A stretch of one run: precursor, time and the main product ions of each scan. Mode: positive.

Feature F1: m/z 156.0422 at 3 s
strong (>30%): 72.9378 113.9640 156.0422
medium (5-30%): 74.0971 90.9482 130.0630 131.9744
weak (<5%): 73.9381 74.9385 115.9642 123.9647 132.9767

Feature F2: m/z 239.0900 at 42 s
strong (>30%): 55.0551 83.0610 84.0815 86.0971 125.0600 175.0049 224.0923

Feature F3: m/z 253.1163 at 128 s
strong (>30%): 253.1171
medium (5-30%): 70.0657 71.0502 81.0706 81.0927 84.0814 86.0968 110.0712 120.0811 193.0829 207.1397 210.1100 235.1310

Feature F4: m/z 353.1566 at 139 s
strong (>30%): 353.1568
medium (5-30%): 70.0659 72.0815 84.0814 86.0971 129.1021 156.1428 295.1985 326.8846 335.1525

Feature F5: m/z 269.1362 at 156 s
strong (>30%): 269.1354
medium (5-30%): 251.1781
weak (<5%): 79.0547 81.0703 84.0812 86.0970 93.0699 95.0858 105.0703 107.0856 110.0716 119.0862 121.0649 121.1016 135.0804 141.0659 145.1014 147.1166 151.0756 159.1164 169.1021 169.1177 171.1167 205.1224 250.1402 251.1267

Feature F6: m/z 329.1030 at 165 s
strong (>30%): 329.1028
medium (5-30%): 70.0658 72.0813 86.0969 119.0856 121.1006 124.1143 126.8492 178.1320 223.1794 234.0612 265.1589 286.1256 293.0811 311.0937

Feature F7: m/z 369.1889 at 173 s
strong (>30%): 369.1886
medium (5-30%): 67.0246 68.0881 70.0658 72.0814 84.0815 86.0973 120.0804 136.0748 243.2062

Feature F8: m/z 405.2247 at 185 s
strong (>30%): 405.2289
medium (5-30%): 70.0658 84.0814 86.0970 160.0963
weak (<5%): 50.0739 333.9518 386.2674

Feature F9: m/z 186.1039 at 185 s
strong (>30%): 186.1038
medium (5-30%): 56.9656 70.0659 72.0813 79.0546 81.0704 84.0816 86.0970 93.0704 121.0648 131.0856 143.0855 145.0644 145.1011 159.0799 162.0554 163.1136

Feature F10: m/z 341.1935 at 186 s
strong (>30%): 341.1932
medium (5-30%): 67.0551 69.0705 70.0659 79.0545 81.0703 83.0860 86.0970 93.0705 95.0494 95.0857 126.0910 148.0509 242.0400 323.1855
weak (<5%): 64.0144

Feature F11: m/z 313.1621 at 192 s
strong (>30%): 313.1582
medium (5-30%): 72.0812 81.0704 85.0652 86.0607 93.0701 95.0859 102.9978 105.0703 107.0859 109.1016 121.1014 131.0850 133.1015 135.1163 145.1011 146.0986 157.9045 159.1163 169.1012 175.0396 195.1180 221.0972 225.1273 231.1377 249.1652 251.0726 267.0995 267.1742 268.1806 295.0961 295.2035 307.9199

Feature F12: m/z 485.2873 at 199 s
strong (>30%): 485.2872
medium (5-30%): 70.0659 72.0812 74.0670 81.0703 84.0812 85.9897 86.0970 110.0715 119.0848 129.1020 140.0685 149.8195 156.0767 239.8316 239.8554 242.1517
weak (<5%): 69.0023

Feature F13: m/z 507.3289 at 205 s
strong (>30%): 507.3314
medium (5-30%): 70.0657 72.0814 86.0969 140.0685
weak (<5%): 83.9322 96.0590 133.9762

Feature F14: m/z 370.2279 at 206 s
strong (>30%): 370.2278
medium (5-30%): 95.0861
weak (<5%): 81.0703 83.0858 84.0811 93.0707 105.0705 107.0857 118.0247 119.0860 120.0881 128.0696 133.1019 147.1160 157.1018 295.1874 345.0545 351.2188 353.2467

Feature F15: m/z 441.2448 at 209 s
strong (>30%): 441.2491
medium (5-30%): 69.0706 81.0705 84.0811 99.0809 109.1015 133.1011
weak (<5%): 67.0550 104.9110 104.9474 115.9211 149.0955

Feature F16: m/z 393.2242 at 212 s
strong (>30%): 67.0554 70.0660 75.1104 81.0703 84.0818 86.0970 95.0855 99.0812 107.0859 113.9212 209.1324 273.7132 331.1881 375.1754 375.2172 385.4305

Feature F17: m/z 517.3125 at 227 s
strong (>30%): 517.3191
medium (5-30%): 69.9593 70.0559 84.0449 84.0814 86.0969 90.9277 130.0501 143.0254 213.1223 300.8524

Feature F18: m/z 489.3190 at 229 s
strong (>30%): 489.3237
medium (5-30%): 70.0659 81.0706 83.0859 84.0814 86.0972 95.0862 99.0809 107.0860 109.1015 121.1015 251.1261
weak (<5%): 50.0703 63.9238

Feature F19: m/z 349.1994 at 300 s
strong (>30%): 349.1993
medium (5-30%): 81.0706 95.0859 99.0805 109.0653 119.0854 121.1021 133.1013 147.1158 149.0965 159.1155 165.0934 183.1167 221.0805 229.1204 267.1754 285.1841 330.1781 331.1879
weak (<5%): 60.0390

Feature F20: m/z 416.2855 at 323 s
strong (>30%): 416.2833
medium (5-30%): 62.9827 81.0704 95.0862 109.1014 119.0856 121.1015 133.1018 135.1170 145.1009 149.1317 157.1009 161.1321 163.1482 165.0914 173.1327 175.1477 314.0939 383.2703 397.2716
weak (<5%): 90.8691 93.0707 107.0857 110.1061 149.0969 187.1466 189.0533 197.8973 262.1344 275.1599 400.2272

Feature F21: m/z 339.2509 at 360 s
strong (>30%): 339.2495
medium (5-30%): 67.0547 81.0704 95.0863 107.0857 207.7886 246.2720 321.1812

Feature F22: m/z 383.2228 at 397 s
strong (>30%): 383.2227
medium (5-30%): 81.0706 84.9233 95.0858 109.1015 127.1125 135.1173 145.1016 149.1322 159.1169 161.1325 175.1497 187.1487 234.0620 255.9923 312.8834

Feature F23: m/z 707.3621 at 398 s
strong (>30%): 707.3629
medium (5-30%): 142.9389 204.0880 208.9386 587.4115

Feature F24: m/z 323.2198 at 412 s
strong (>30%): 323.2209
medium (5-30%): 67.0551 71.0863 81.0707 93.0704 95.0860 212.2453 214.7845 241.0476

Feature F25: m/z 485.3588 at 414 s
strong (>30%): 485.3634
medium (5-30%): 81.0704 89.0604 133.0859
weak (<5%): 57.0708 60.9954 156.1021

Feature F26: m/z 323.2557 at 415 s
strong (>30%): 323.2562
medium (5-30%): 81.0706 95.0860 125.0961 299.8233
weak (<5%): 69.0709 83.0491 99.0644

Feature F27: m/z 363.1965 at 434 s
strong (>30%): 363.1967
medium (5-30%): 89.0603 95.0864
weak (<5%): 55.0552 57.0708 62.9772 69.0704 76.0415 81.0707 95.9147 137.1330 239.0411 252.9545 322.2697

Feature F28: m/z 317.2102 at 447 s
strong (>30%): 317.2099
medium (5-30%): 69.0706 104.9437 109.1016 147.1166 149.0960 185.9457 212.7680 215.1425 243.2099 253.1949 271.2061

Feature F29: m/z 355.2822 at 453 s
strong (>30%): 355.2787
medium (5-30%): 91.0578 93.0375 95.0163 105.0703 107.0863 109.1020 131.0875 145.1012 159.1169 161.1328 185.1314 213.1636 342.7822
weak (<5%): 74.0293 104.9763 253.8972

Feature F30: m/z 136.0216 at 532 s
strong (>30%): 136.0217
medium (5-30%): 91.0543 95.0609 109.0765 116.0757
weak (<5%): 51.0190 132.9588

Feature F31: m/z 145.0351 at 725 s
strong (>30%): 84.9602 121.9663 122.0194
medium (5-30%): 62.9298 97.0080 102.9706 120.9809
weak (<5%): 103.9558 145.0352

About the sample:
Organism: Rattus norvegicus
Instrument: Q Exactive
Preparation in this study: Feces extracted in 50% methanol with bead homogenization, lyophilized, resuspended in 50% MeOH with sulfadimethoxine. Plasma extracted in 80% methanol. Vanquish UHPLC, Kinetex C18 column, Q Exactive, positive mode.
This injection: time: time point 2; extract: methanol-water methanol-water (1:1); material: feces; strain: Sprague Dawley; method: C18 reverse phase, positive mode, Q Exactive; treatment: control diet; latitude and longitude as deposited: 42.06 N, 87.67 W
Project: ONR Primary - Stool and Plasma
